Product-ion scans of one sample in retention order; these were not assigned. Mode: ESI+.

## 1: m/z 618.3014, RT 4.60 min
mz:540.0063 int:1.00; mz:618.3011 int:0.62; mz:477.9877 int:0.36; mz:558.0201 int:0.31; mz:393.9716 int:0.24; mz:455.9867 int:0.22; mz:475.9977 int:0.18; mz:331.9530 int:0.12; mz:413.9761 int:0.12; mz:415.9726 int:0.11; mz:616.2863 int:0.10; mz:289.9435 int:0.07; mz:351.9636 int:0.07; mz:457.9837 int:0.06

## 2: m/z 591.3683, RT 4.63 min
mz:520.3043 int:1.00; mz:184.0742 int:0.69; mz:502.2990 int:0.52; mz:253.1931 int:0.51; mz:126.0231 int:0.30; mz:521.3052 int:0.28; mz:281.2212 int:0.27; mz:321.2566 int:0.27; mz:236.0583 int:0.24; mz:264.0874 int:0.22; mz:540.2719 int:0.21; mz:104.1113 int:0.21; mz:377.2812 int:0.20; mz:254.1933 int:0.19

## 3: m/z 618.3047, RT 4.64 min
mz:540.0057 int:1.00; mz:618.3050 int:0.94; mz:477.9904 int:0.41; mz:455.9832 int:0.33; mz:393.9733 int:0.29; mz:558.0188 int:0.29; mz:475.9928 int:0.24; mz:415.9700 int:0.19; mz:331.9513 int:0.13; mz:413.9731 int:0.12; mz:616.2891 int:0.09; mz:351.9576 int:0.08; mz:289.9413 int:0.07; mz:457.9763 int:0.07

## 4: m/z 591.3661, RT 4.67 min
mz:520.3115 int:1.00; mz:184.0743 int:0.76; mz:253.1968 int:0.55; mz:502.2927 int:0.47; mz:126.0245 int:0.33; mz:377.2800 int:0.25; mz:264.0877 int:0.25; mz:236.0623 int:0.25; mz:521.3141 int:0.23; mz:502.2448 int:0.22; mz:321.2517 int:0.21; mz:104.1115 int:0.17; mz:395.2938 int:0.14; mz:558.2647 int:0.13

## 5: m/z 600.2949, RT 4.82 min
mz:600.2927 int:1.00; mz:598.2736 int:0.10; mz:543.2970 int:0.04; mz:562.2844 int:0.03; mz:282.1838 int:0.03; mz:184.0757 int:0.03; mz:544.2714 int:0.03; mz:595.2841 int:0.03; mz:566.2645 int:0.02; mz:597.2883 int:0.02; mz:564.2639 int:0.02; mz:147.9883 int:0.02; mz:377.2786 int:0.02; mz:582.2378 int:0.02

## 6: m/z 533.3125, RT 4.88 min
mz:399.3225 int:1.00; mz:381.3140 int:0.77; mz:184.0743 int:0.44; mz:400.3265 int:0.33; mz:382.3140 int:0.22; mz:363.3020 int:0.18; mz:253.1942 int:0.16; mz:479.2834 int:0.15; mz:255.2090 int:0.14; mz:213.1638 int:0.13; mz:145.1026 int:0.10; mz:199.1488 int:0.10; mz:417.3332 int:0.09; mz:227.1798 int:0.08

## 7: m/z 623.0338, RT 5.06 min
mz:540.0054 int:1.00; mz:623.0306 int:0.86; mz:477.9916 int:0.33; mz:558.0148 int:0.30; mz:393.9717 int:0.25; mz:455.9842 int:0.19; mz:475.9875 int:0.18; mz:413.9738 int:0.14; mz:415.9702 int:0.13; mz:331.9544 int:0.11; mz:541.0097 int:0.10; mz:289.9442 int:0.10; mz:351.9627 int:0.09; mz:457.9833 int:0.08

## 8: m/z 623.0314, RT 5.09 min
mz:540.0069 int:1.00; mz:623.0325 int:0.92; mz:477.9862 int:0.44; mz:558.0166 int:0.35; mz:393.9688 int:0.30; mz:475.9948 int:0.24; mz:455.9875 int:0.21; mz:331.9511 int:0.17; mz:413.9777 int:0.15; mz:415.9690 int:0.15; mz:541.0116 int:0.15; mz:289.9420 int:0.14; mz:351.9582 int:0.11; mz:457.9875 int:0.08

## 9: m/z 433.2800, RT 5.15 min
mz:137.0485 int:1.00; mz:431.2799 int:0.36; mz:431.2142 int:0.08; mz:415.2715 int:0.07; mz:109.1037 int:0.06; mz:391.1877 int:0.06; mz:184.0681 int:0.06; mz:138.0436 int:0.06; mz:197.0976 int:0.06; mz:96.0547 int:0.05; mz:133.1000 int:0.05; mz:193.9990 int:0.05; mz:121.0893 int:0.04; mz:262.1576 int:0.04

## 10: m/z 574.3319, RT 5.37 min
mz:184.0753 int:1.00; mz:253.1937 int:0.38; mz:520.3101 int:0.36; mz:126.0210 int:0.24; mz:502.2897 int:0.20; mz:104.1114 int:0.18; mz:377.2722 int:0.15; mz:395.2948 int:0.13; mz:281.2310 int:0.12; mz:241.1971 int:0.12; mz:321.2635 int:0.11; mz:248.1033 int:0.10; mz:254.2019 int:0.09; mz:503.2959 int:0.08

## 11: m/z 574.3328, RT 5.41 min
mz:184.0744 int:1.00; mz:253.1956 int:0.33; mz:502.2978 int:0.23; mz:520.3080 int:0.23; mz:321.2632 int:0.18; mz:104.1113 int:0.17; mz:574.3250 int:0.15; mz:126.0264 int:0.13; mz:213.1690 int:0.13; mz:377.2831 int:0.12; mz:322.2614 int:0.10; mz:255.2012 int:0.09; mz:201.1653 int:0.08; mz:236.0581 int:0.08

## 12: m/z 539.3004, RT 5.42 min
mz:459.3417 int:1.00; mz:184.0739 int:0.59; mz:460.3417 int:0.32; mz:441.3312 int:0.22; mz:477.3587 int:0.08; mz:104.1103 int:0.08; mz:442.3377 int:0.06; mz:125.0032 int:0.06; mz:461.3549 int:0.06; mz:459.2278 int:0.03; mz:457.3271 int:0.03; mz:443.3456 int:0.03; mz:520.3386 int:0.02; mz:504.3396 int:0.02

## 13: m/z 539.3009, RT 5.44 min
mz:459.3441 int:1.00; mz:184.0745 int:0.45; mz:441.3320 int:0.37; mz:460.3417 int:0.36; mz:442.3371 int:0.12; mz:104.1138 int:0.07; mz:457.3275 int:0.05; mz:185.0804 int:0.04; mz:142.9412 int:0.04; mz:264.2699 int:0.04; mz:215.1777 int:0.04; mz:460.2379 int:0.04; mz:461.3289 int:0.03; mz:265.1307 int:0.03

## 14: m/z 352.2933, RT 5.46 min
mz:352.2940 int:1.00; mz:308.2675 int:0.47; mz:114.0702 int:0.32; mz:308.2265 int:0.09; mz:147.1228 int:0.08; mz:157.0873 int:0.07; mz:149.1364 int:0.07; mz:184.0684 int:0.06; mz:268.2628 int:0.06; mz:109.0916 int:0.06; mz:307.3174 int:0.05; mz:112.0613 int:0.05; mz:199.0386 int:0.05

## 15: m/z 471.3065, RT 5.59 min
mz:471.3077 int:1.00; mz:184.0713 int:0.09; mz:417.3285 int:0.06; mz:369.2066 int:0.05; mz:199.1434 int:0.05; mz:469.2689 int:0.05; mz:162.1104 int:0.04; mz:317.2041 int:0.04; mz:183.1190 int:0.04; mz:107.9729 int:0.04; mz:176.9939 int:0.04; mz:250.2536 int:0.03; mz:351.1772 int:0.03; mz:396.2592 int:0.03

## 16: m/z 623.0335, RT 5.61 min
mz:540.0052 int:1.00; mz:623.0333 int:0.85; mz:477.9886 int:0.33; mz:558.0206 int:0.31; mz:393.9703 int:0.23; mz:475.9914 int:0.21; mz:455.9858 int:0.19; mz:541.0037 int:0.14; mz:331.9566 int:0.13; mz:413.9776 int:0.13; mz:415.9653 int:0.10; mz:289.9471 int:0.09; mz:351.9592 int:0.09; mz:457.9772 int:0.07

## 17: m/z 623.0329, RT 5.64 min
mz:540.0044 int:1.00; mz:623.0323 int:0.86; mz:477.9897 int:0.39; mz:558.0187 int:0.39; mz:393.9685 int:0.25; mz:475.9928 int:0.19; mz:455.9866 int:0.18; mz:413.9778 int:0.17; mz:415.9706 int:0.13; mz:331.9557 int:0.12; mz:541.0084 int:0.12; mz:457.9841 int:0.08; mz:289.9461 int:0.08; mz:287.9512 int:0.06

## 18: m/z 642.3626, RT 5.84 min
mz:339.2874 int:1.00; mz:188.0926 int:0.55; mz:340.2899 int:0.21; mz:152.0726 int:0.17; mz:558.3128 int:0.14; mz:220.0416 int:0.13; mz:122.0608 int:0.12; mz:184.0733 int:0.11; mz:140.0722 int:0.08; mz:540.3135 int:0.08; mz:170.0836 int:0.07; mz:541.3149 int:0.07; mz:559.3197 int:0.07; mz:540.2902 int:0.07

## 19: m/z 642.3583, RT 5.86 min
mz:339.2878 int:1.00; mz:188.0931 int:0.43; mz:558.3172 int:0.16; mz:340.2921 int:0.15; mz:220.0381 int:0.14; mz:184.0720 int:0.14; mz:340.2762 int:0.12; mz:206.1049 int:0.12; mz:122.0629 int:0.11; mz:294.0741 int:0.11; mz:170.0852 int:0.09; mz:540.3057 int:0.09; mz:559.3143 int:0.07; mz:140.0689 int:0.06

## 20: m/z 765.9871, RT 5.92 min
mz:518.3143 int:1.00; mz:459.2489 int:0.78; mz:104.1108 int:0.47; mz:519.3256 int:0.41; mz:184.0741 int:0.18; mz:460.2470 int:0.17; mz:496.3415 int:0.10; mz:522.3541 int:0.08; mz:520.3187 int:0.07; mz:518.2080 int:0.06; mz:478.3356 int:0.05; mz:497.3367 int:0.05; mz:544.3234 int:0.04; mz:459.1371 int:0.04

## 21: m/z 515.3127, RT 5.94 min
mz:459.2457 int:1.00; mz:104.1100 int:0.33; mz:313.2719 int:0.20; mz:146.9836 int:0.19; mz:460.2480 int:0.07; mz:216.0603 int:0.03; mz:478.3296 int:0.03; mz:184.0717 int:0.03; mz:314.2766 int:0.03; mz:415.2237 int:0.03; mz:310.3057 int:0.02; mz:164.9993 int:0.02; mz:176.9899 int:0.02; mz:459.0737 int:0.01

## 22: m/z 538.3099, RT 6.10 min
mz:339.2869 int:1.00; mz:102.0584 int:0.76; mz:443.2466 int:0.50; mz:104.1107 int:0.28; mz:184.0747 int:0.22; mz:340.2871 int:0.16; mz:195.0052 int:0.10; mz:146.9846 int:0.09; mz:366.2878 int:0.09; mz:479.1956 int:0.07; mz:341.3036 int:0.07; mz:135.1253 int:0.07; mz:481.2214 int:0.06; mz:140.0721 int:0.06

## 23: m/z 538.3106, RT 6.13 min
mz:102.0578 int:1.00; mz:339.2868 int:0.82; mz:184.0774 int:0.35; mz:340.2882 int:0.35; mz:104.1115 int:0.25; mz:471.2704 int:0.12; mz:443.2550 int:0.10; mz:479.2217 int:0.10; mz:185.0753 int:0.09; mz:98.9880 int:0.07; mz:103.0651 int:0.07; mz:146.9858 int:0.07; mz:279.9754 int:0.07; mz:339.2334 int:0.07

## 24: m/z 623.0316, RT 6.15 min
mz:540.0050 int:1.00; mz:623.0302 int:0.93; mz:477.9900 int:0.40; mz:475.9916 int:0.33; mz:558.0183 int:0.32; mz:184.0748 int:0.25; mz:393.9668 int:0.20; mz:455.9891 int:0.18; mz:331.9518 int:0.17; mz:415.9704 int:0.15; mz:413.9797 int:0.15; mz:457.9805 int:0.09; mz:541.0032 int:0.09; mz:289.9435 int:0.09

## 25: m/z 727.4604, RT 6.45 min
mz:727.4606 int:1.00; mz:184.0751 int:0.03; mz:487.2644 int:0.01; mz:247.2077 int:0.01; mz:177.1148 int:0.01; mz:149.0949 int:0.01

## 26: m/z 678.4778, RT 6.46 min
mz:247.2070 int:1.00; mz:291.2289 int:0.77; mz:133.0875 int:0.52; mz:184.0760 int:0.50; mz:165.0886 int:0.21; mz:121.0684 int:0.20; mz:661.4578 int:0.18; mz:177.1119 int:0.18; mz:248.2023 int:0.17; mz:147.0845 int:0.17; mz:209.1156 int:0.16; mz:292.2376 int:0.16; mz:211.1349 int:0.12; mz:273.2198 int:0.12

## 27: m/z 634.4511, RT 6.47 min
mz:247.2044 int:1.00; mz:291.2312 int:0.58; mz:133.0882 int:0.47; mz:184.0757 int:0.34; mz:147.0831 int:0.24; mz:177.1145 int:0.24; mz:121.0671 int:0.21; mz:292.2355 int:0.18; mz:248.2099 int:0.17; mz:165.0920 int:0.15; mz:209.1137 int:0.13; mz:273.2204 int:0.13; mz:193.1258 int:0.12; mz:191.1093 int:0.10

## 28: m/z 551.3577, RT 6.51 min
mz:184.0744 int:1.00; mz:551.3557 int:0.51; mz:104.1103 int:0.13; mz:185.0788 int:0.06; mz:125.0026 int:0.03; mz:367.3190 int:0.02; mz:258.1089 int:0.02; mz:532.3725 int:0.02; mz:341.3044 int:0.02; mz:462.2686 int:0.01; mz:533.3848 int:0.01; mz:461.2594 int:0.01; mz:489.2848 int:0.01

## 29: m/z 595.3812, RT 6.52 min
mz:595.3815 int:1.00; mz:455.3362 int:0.11; mz:184.0740 int:0.06; mz:456.3415 int:0.03; mz:341.3033 int:0.02; mz:115.0431 int:0.02; mz:189.0822 int:0.02; mz:171.0665 int:0.02; mz:342.3074 int:0.02; mz:155.0167 int:0.01; mz:267.2753 int:0.01; mz:184.0380 int:0.01; mz:341.2480 int:0.01; mz:140.0709 int:0.01

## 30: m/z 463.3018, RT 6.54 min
mz:463.3025 int:1.00; mz:294.3110 int:0.13; mz:184.0738 int:0.08; mz:337.1617 int:0.03; mz:312.3235 int:0.02; mz:171.0683 int:0.02; mz:215.0900 int:0.02; mz:188.0669 int:0.01; mz:202.0997 int:0.01; mz:141.0561 int:0.01; mz:125.0007 int:0.01; mz:111.0460 int:0.01; mz:295.3160 int:0.01; mz:200.1012 int:0.01

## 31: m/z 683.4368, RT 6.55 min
mz:683.4329 int:1.00; mz:184.0733 int:0.36; mz:487.2929 int:0.07; mz:465.2259 int:0.06; mz:185.0780 int:0.06; mz:104.1096 int:0.04; mz:168.9657 int:0.02; mz:488.2735 int:0.02; mz:146.9828 int:0.02; mz:184.0292 int:0.02; mz:262.0767 int:0.02; mz:341.2889 int:0.02; mz:124.9994 int:0.02; mz:233.0640 int:0.01

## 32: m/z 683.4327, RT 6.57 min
mz:683.4333 int:1.00; mz:184.0746 int:0.58; mz:185.0766 int:0.10; mz:487.2555 int:0.05; mz:487.2829 int:0.05; mz:168.9634 int:0.04; mz:465.2202 int:0.04; mz:104.1095 int:0.04; mz:184.0171 int:0.03; mz:244.1438 int:0.03; mz:194.9998 int:0.03; mz:122.0564 int:0.03; mz:267.2625 int:0.03; mz:349.0912 int:0.03

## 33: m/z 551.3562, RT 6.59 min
mz:184.0748 int:1.00; mz:551.3523 int:0.83; mz:104.1102 int:0.23; mz:198.9732 int:0.10; mz:463.2195 int:0.07; mz:185.0791 int:0.07; mz:341.3080 int:0.05; mz:125.0024 int:0.05; mz:475.2091 int:0.05; mz:341.2754 int:0.04; mz:258.1108 int:0.03; mz:532.3726 int:0.03; mz:462.2693 int:0.03; mz:367.3282 int:0.03

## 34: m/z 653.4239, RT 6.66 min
mz:653.4242 int:1.00; mz:184.0748 int:0.71; mz:455.3242 int:0.09; mz:332.9668 int:0.06; mz:341.3030 int:0.04; mz:622.0463 int:0.04; mz:198.0910 int:0.04; mz:185.0813 int:0.04; mz:622.0148 int:0.04; mz:181.0898 int:0.03; mz:124.9978 int:0.03; mz:104.1046 int:0.03; mz:180.0695 int:0.03; mz:319.1954 int:0.03

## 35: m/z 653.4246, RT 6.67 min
mz:653.4261 int:1.00; mz:184.0768 int:0.39; mz:455.3426 int:0.14; mz:341.3018 int:0.10; mz:189.0860 int:0.07; mz:216.0893 int:0.05; mz:125.0013 int:0.04; mz:170.0852 int:0.04; mz:119.0824 int:0.03; mz:216.1612 int:0.03; mz:339.2683 int:0.03; mz:489.3316 int:0.03; mz:102.0631 int:0.03; mz:651.4543 int:0.02

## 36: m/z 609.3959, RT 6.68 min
mz:609.3973 int:1.00; mz:184.0746 int:0.11; mz:184.0606 int:0.10; mz:195.0101 int:0.03; mz:341.3030 int:0.03; mz:176.1391 int:0.03; mz:323.1845 int:0.03; mz:171.1552 int:0.03; mz:124.9998 int:0.03; mz:104.1146 int:0.03; mz:168.0435 int:0.03; mz:555.2175 int:0.03; mz:226.1508 int:0.03; mz:200.9569 int:0.02

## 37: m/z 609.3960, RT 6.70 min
mz:609.3919 int:1.00; mz:184.0752 int:0.40; mz:185.0758 int:0.08; mz:262.1038 int:0.07; mz:213.9780 int:0.05; mz:510.2719 int:0.05; mz:463.2261 int:0.05; mz:478.3282 int:0.04; mz:322.2321 int:0.04; mz:322.2722 int:0.04; mz:552.2501 int:0.04; mz:200.9365 int:0.04

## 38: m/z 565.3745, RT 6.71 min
mz:565.3661 int:1.00; mz:184.0726 int:0.14; mz:311.2804 int:0.04; mz:563.5043 int:0.04; mz:368.3360 int:0.04; mz:171.0666 int:0.04; mz:130.0548 int:0.04; mz:102.0577 int:0.04; mz:127.0376 int:0.03; mz:425.2107 int:0.03; mz:293.1447 int:0.03; mz:243.2290 int:0.03

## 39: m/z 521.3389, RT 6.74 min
mz:184.0744 int:1.00; mz:104.1100 int:0.14; mz:125.0032 int:0.06; mz:339.2842 int:0.03; mz:506.3575 int:0.02; mz:185.0770 int:0.02; mz:184.0213 int:0.02; mz:258.1066 int:0.02; mz:102.0597 int:0.02; mz:313.2752 int:0.01; mz:341.3094 int:0.01; mz:95.0881 int:0.01; mz:506.2812 int:0.01; mz:175.1554 int:0.01

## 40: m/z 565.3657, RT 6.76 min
mz:565.3628 int:1.00; mz:184.0754 int:0.39; mz:463.2223 int:0.07; mz:368.3470 int:0.06; mz:184.0354 int:0.06; mz:350.1324 int:0.05; mz:197.0599 int:0.05; mz:503.3126 int:0.05; mz:126.0596 int:0.04

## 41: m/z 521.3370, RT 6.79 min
mz:184.0727 int:1.00; mz:104.1072 int:0.14; mz:125.0014 int:0.07; mz:258.1115 int:0.05; mz:341.3068 int:0.03; mz:506.3385 int:0.03; mz:506.2870 int:0.02; mz:95.0733 int:0.02; mz:185.0819 int:0.02; mz:341.2750 int:0.02; mz:105.1106 int:0.02; mz:171.0204 int:0.02; mz:459.2560 int:0.02

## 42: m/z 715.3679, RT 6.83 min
mz:184.0743 int:1.00; mz:455.3325 int:0.66; mz:341.3107 int:0.23; mz:456.3372 int:0.17; mz:171.0597 int:0.07; mz:189.0813 int:0.07; mz:115.0422 int:0.07; mz:342.3032 int:0.07; mz:243.0387 int:0.05; mz:267.2705 int:0.05; mz:185.0803 int:0.04; mz:125.0012 int:0.04; mz:465.2349 int:0.03; mz:267.2453 int:0.03

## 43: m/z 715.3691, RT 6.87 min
mz:184.0751 int:1.00; mz:455.3348 int:0.49; mz:456.3310 int:0.19; mz:189.0784 int:0.17; mz:185.0788 int:0.06; mz:269.0247 int:0.06; mz:115.0454 int:0.05; mz:155.0196 int:0.05; mz:171.0604 int:0.05; mz:341.2976 int:0.04; mz:135.0796 int:0.04; mz:459.2230 int:0.04; mz:531.3740 int:0.04; mz:285.2751 int:0.04

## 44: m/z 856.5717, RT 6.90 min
mz:184.0735 int:1.00; mz:673.4909 int:0.16; mz:797.4720 int:0.15; mz:797.4155 int:0.11; mz:674.5108 int:0.10; mz:798.4876 int:0.07; mz:856.5690 int:0.07; mz:168.9687 int:0.06; mz:799.4899 int:0.05; mz:146.9846 int:0.05; mz:675.5081 int:0.05; mz:671.5308 int:0.04; mz:675.4719 int:0.04; mz:834.5505 int:0.04

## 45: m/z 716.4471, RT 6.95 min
mz:184.0728 int:1.00; mz:533.3842 int:0.60; mz:657.3838 int:0.24; mz:455.3357 int:0.22; mz:534.3797 int:0.20; mz:658.3811 int:0.13; mz:227.1316 int:0.10; mz:716.4429 int:0.10; mz:146.9857 int:0.08; mz:189.0803 int:0.08; mz:277.0635 int:0.06; mz:351.1082 int:0.05; mz:185.0719 int:0.05; mz:657.2863 int:0.05

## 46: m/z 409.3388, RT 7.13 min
mz:373.3186 int:1.00; mz:409.3420 int:0.71; mz:319.3080 int:0.46; mz:391.3267 int:0.39; mz:331.3075 int:0.38; mz:374.3178 int:0.30; mz:345.3209 int:0.22; mz:343.3104 int:0.20; mz:392.3274 int:0.15; mz:184.0657 int:0.14; mz:391.2682 int:0.13; mz:373.2426 int:0.10; mz:199.1105 int:0.09; mz:347.3002 int:0.09

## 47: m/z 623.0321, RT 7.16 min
mz:540.0062 int:1.00; mz:623.0308 int:0.75; mz:477.9896 int:0.32; mz:558.0162 int:0.30; mz:393.9717 int:0.27; mz:475.9920 int:0.21; mz:455.9902 int:0.19; mz:413.9770 int:0.19; mz:184.0753 int:0.15; mz:351.9585 int:0.13; mz:331.9558 int:0.12; mz:415.9734 int:0.12; mz:289.9467 int:0.10; mz:541.0092 int:0.09

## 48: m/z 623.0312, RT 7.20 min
mz:540.0057 int:1.00; mz:623.0316 int:0.96; mz:477.9854 int:0.46; mz:558.0125 int:0.31; mz:393.9716 int:0.29; mz:455.9868 int:0.27; mz:475.9953 int:0.22; mz:184.0751 int:0.19; mz:415.9686 int:0.16; mz:413.9727 int:0.15; mz:343.1884 int:0.11; mz:331.9501 int:0.11; mz:541.0112 int:0.11; mz:559.0196 int:0.09

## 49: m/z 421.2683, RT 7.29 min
mz:155.0120 int:1.00; mz:98.9879 int:0.59; mz:184.0760 int:0.19; mz:125.0025 int:0.14; mz:109.0781 int:0.10; mz:110.1073 int:0.08; mz:109.0972 int:0.08; mz:149.0324 int:0.06; mz:331.3065 int:0.06; mz:95.0846 int:0.06; mz:207.2169 int:0.06; mz:147.1261 int:0.06; mz:196.1010 int:0.05; mz:131.0898 int:0.05

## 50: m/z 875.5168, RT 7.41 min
mz:184.0743 int:1.00; mz:875.5183 int:0.26; mz:185.0829 int:0.11; mz:97.0994 int:0.04; mz:339.2875 int:0.04; mz:688.4847 int:0.04; mz:312.8887 int:0.04; mz:390.2995 int:0.04; mz:465.2354 int:0.04; mz:370.3731 int:0.04; mz:280.1774 int:0.04; mz:454.1983 int:0.03

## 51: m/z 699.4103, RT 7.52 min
mz:699.4094 int:1.00; mz:184.0729 int:0.33; mz:165.0527 int:0.06; mz:563.2253 int:0.06; mz:659.2863 int:0.06; mz:158.9664 int:0.05; mz:330.1286 int:0.05; mz:344.2734 int:0.05; mz:205.1261 int:0.05; mz:680.3467 int:0.05; mz:143.1189 int:0.05; mz:325.1929 int:0.05; mz:697.4849 int:0.05; mz:144.0690 int:0.04

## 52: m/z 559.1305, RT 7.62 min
mz:559.1352 int:1.00; mz:149.0673 int:0.10; mz:225.0536 int:0.08; mz:212.2403 int:0.07; mz:104.1163 int:0.07; mz:557.4869 int:0.06; mz:445.1838 int:0.06; mz:469.2699 int:0.06; mz:223.0650 int:0.05; mz:140.0709 int:0.05; mz:224.9959 int:0.05; mz:120.0872 int:0.05

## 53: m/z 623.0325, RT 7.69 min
mz:540.0061 int:1.00; mz:623.0324 int:0.85; mz:558.0125 int:0.34; mz:477.9893 int:0.33; mz:475.9894 int:0.24; mz:455.9822 int:0.23; mz:393.9679 int:0.20; mz:415.9641 int:0.15; mz:541.0121 int:0.14; mz:331.9499 int:0.13; mz:413.9797 int:0.12; mz:351.9570 int:0.11; mz:289.9445 int:0.09; mz:184.0746 int:0.07

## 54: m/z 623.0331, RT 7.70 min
mz:540.0039 int:1.00; mz:623.0327 int:0.80; mz:477.9883 int:0.41; mz:558.0081 int:0.39; mz:393.9684 int:0.28; mz:455.9836 int:0.27; mz:475.9895 int:0.25; mz:415.9701 int:0.19; mz:457.9828 int:0.14; mz:413.9767 int:0.14; mz:331.9524 int:0.13; mz:540.9830 int:0.11; mz:351.9589 int:0.09; mz:184.0755 int:0.09

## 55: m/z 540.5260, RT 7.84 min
mz:540.5301 int:1.00; mz:256.2631 int:0.53; mz:284.2883 int:0.50; mz:283.2632 int:0.37; mz:311.2896 int:0.31; mz:200.9542 int:0.25; mz:135.0038 int:0.22; mz:257.2623 int:0.19; mz:256.2326 int:0.16; mz:522.4615 int:0.14; mz:465.2330 int:0.13; mz:512.2861 int:0.13; mz:312.3034 int:0.09; mz:492.4887 int:0.08

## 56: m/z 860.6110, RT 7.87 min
mz:262.2511 int:1.00; mz:184.0739 int:0.36; mz:263.2552 int:0.21; mz:518.4811 int:0.20; mz:280.2626 int:0.14; mz:262.2031 int:0.10; mz:519.4974 int:0.10; mz:250.2481 int:0.09; mz:680.5432 int:0.05; mz:520.5108 int:0.04; mz:488.4803 int:0.03; mz:185.0755 int:0.03; mz:158.9677 int:0.03; mz:500.4612 int:0.03

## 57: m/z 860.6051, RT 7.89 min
mz:262.2513 int:1.00; mz:184.0730 int:1.00; mz:518.4884 int:0.27; mz:500.4814 int:0.16; mz:280.2633 int:0.16; mz:263.2505 int:0.13; mz:519.5031 int:0.13; mz:250.2480 int:0.12; mz:519.4609 int:0.09; mz:185.0771 int:0.06; mz:127.0432 int:0.05; mz:681.5291 int:0.05; mz:680.5264 int:0.05; mz:184.0332 int:0.04

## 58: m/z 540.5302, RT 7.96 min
mz:264.2679 int:1.00; mz:256.2595 int:0.37; mz:311.2907 int:0.30; mz:283.2617 int:0.27; mz:265.2697 int:0.18; mz:284.2870 int:0.13; mz:284.2638 int:0.12; mz:312.3020 int:0.07; mz:282.2949 int:0.07; mz:257.2297 int:0.06; mz:448.4977 int:0.06; mz:184.0722 int:0.06; mz:107.0781 int:0.05; mz:257.2669 int:0.05

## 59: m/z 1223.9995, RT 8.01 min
mz:423.3219 int:1.00; mz:441.3286 int:0.41; mz:424.3246 int:0.33; mz:442.3335 int:0.13; mz:464.3456 int:0.07; mz:465.3570 int:0.03; mz:425.3147 int:0.03; mz:823.6566 int:0.03; mz:824.6453 int:0.02; mz:423.1773 int:0.02; mz:424.2238 int:0.02; mz:465.3238 int:0.01

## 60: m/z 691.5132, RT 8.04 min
mz:691.5107 int:1.00; mz:184.0697 int:0.23; mz:689.4969 int:0.14; mz:689.4725 int:0.12; mz:409.2497 int:0.11; mz:353.2197 int:0.07; mz:226.9522 int:0.07; mz:216.9298 int:0.06; mz:655.4849 int:0.06; mz:673.5151 int:0.06; mz:226.2531 int:0.05; mz:688.4461 int:0.05; mz:97.0331 int:0.05; mz:173.1263 int:0.05

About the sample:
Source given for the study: animalia
Acquired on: maXis
Preparation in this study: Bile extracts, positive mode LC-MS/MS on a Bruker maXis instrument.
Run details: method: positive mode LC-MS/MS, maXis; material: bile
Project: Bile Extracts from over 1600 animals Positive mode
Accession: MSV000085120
